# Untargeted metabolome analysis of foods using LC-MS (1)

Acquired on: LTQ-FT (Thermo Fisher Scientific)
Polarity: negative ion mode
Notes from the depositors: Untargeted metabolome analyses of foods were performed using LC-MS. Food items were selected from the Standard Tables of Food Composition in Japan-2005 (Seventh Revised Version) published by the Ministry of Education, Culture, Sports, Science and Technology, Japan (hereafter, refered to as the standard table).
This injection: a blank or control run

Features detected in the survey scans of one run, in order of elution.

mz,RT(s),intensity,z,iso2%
408.265,5653,1.1e3,-,-
502.200,5653,7.6e2,-,-
394.584,5656,9.6e2,-,-
690.528,5663,2.1e3,-,-
253.216,5663,6.9e2,-,-
330.977,5663,6.6e2,-,-
690.509,5666,2.0e3,-,-
552.412,5666,1.4e3,-,-
424.942,5670,9.1e2,-,-
358.247,5670,8.9e2,-,-
1110.306,5670,5.6e2,-,-
613.774,5673,1.8e3,-,-
690.492,5673,1.8e3,-,-
552.399,5673,1.1e3,-,-
394.575,5673,1.1e3,-,-
613.787,5676,2.0e3,-,-
424.935,5676,9.1e2,-,-
460.345,5676,7.2e2,-,-
502.192,5676,6.7e2,-,-
520.209,5676,6.1e2,-,-
361.275,5679,6.9e2,-,-
281.247,5679,5.7e2,-,-
255.195,5683,9.1e2,-,-
225.221,5683,6.2e2,-,-
367.192,5683,5.4e2,-,-
789.196,5686,1.5e3,-,-
468.230,5686,6.2e2,-,-
439.215,5689,1.5e3,-,-
613.820,5689,1.0e3,-,-
211.206,5689,7.9e2,-,-
211.206,5693,7.6e2,-,-
394.603,5693,6.6e2,-,-
789.170,5696,1.8e3,-,-
552.428,5696,1.6e3,-,-
816.425,5696,1.4e3,1,64
424.946,5696,1.4e3,-,-
394.594,5696,1.3e3,-,-
862.392,5696,1.1e3,1,77
920.690,5696,1.0e3,-,-
534.121,5696,9.8e2,-,-
